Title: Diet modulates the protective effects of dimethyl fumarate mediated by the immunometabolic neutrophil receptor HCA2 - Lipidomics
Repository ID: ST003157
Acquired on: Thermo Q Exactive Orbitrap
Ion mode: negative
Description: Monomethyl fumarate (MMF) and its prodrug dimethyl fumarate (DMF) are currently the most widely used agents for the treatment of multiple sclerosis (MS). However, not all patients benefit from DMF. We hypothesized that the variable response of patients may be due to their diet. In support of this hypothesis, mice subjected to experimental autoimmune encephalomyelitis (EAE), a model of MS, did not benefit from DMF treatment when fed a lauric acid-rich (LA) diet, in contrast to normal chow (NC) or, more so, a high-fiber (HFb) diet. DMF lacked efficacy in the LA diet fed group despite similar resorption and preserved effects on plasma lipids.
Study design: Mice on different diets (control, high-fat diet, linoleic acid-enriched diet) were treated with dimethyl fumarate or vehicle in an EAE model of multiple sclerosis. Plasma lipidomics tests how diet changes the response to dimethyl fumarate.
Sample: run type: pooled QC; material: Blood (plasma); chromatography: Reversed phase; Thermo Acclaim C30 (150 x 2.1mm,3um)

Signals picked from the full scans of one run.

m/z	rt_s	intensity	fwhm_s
871.6211	765	1.7e5	28
1078.5453	765	1.7e5	12
1146.5328	765	1.3e5	10
939.6072	765	9.9e4	19
1214.5239	765	8.0e4	10
1007.5984	765	7.9e4	16
1075.5895	765	5.3e4	22
1068.5156	765	3.4e4	9
1024.5790	765	3.0e4	9
794.5336	768	9.7e4	11
1438.8830	768	9.5e4	8
908.6416	768	4.7e4	15
932.5393	768	3.4e4	8
820.5497	770	1.9e5	12
995.6040	770	9.0e4	9
1310.5258	770	8.5e4	35
1319.4799	770	8.5e4	7
2242.4760	770	8.1e4	9
1063.5907	770	5.4e4	11
860.6316	772	2.7e5	15
1662.1870	772	1.5e5	12
927.6131	772	1.4e5	18
1783.2098	772	1.2e5	10
1096.5309	772	1.2e5	31
2165.1191	772	1.1e5	23
1267.5798	772	1.0e5	24
1798.1622	772	9.5e4	9
1486.8992	772	8.9e4	10
2018.1027	772	7.7e4	21
2088.0991	772	7.2e4	20
438.0984	772	5.6e4	21
1175.5534	772	5.1e4	24
1960.1502	775	3.8e5	20
361.1635	775	3.6e5	24
832.5440	775	2.9e5	20
982.5991	775	2.6e5	21
2475.7941	775	2.3e5	13
917.5866	775	2.1e5	21
2679.7516	775	2.0e5	13
1746.1610	775	1.9e5	16
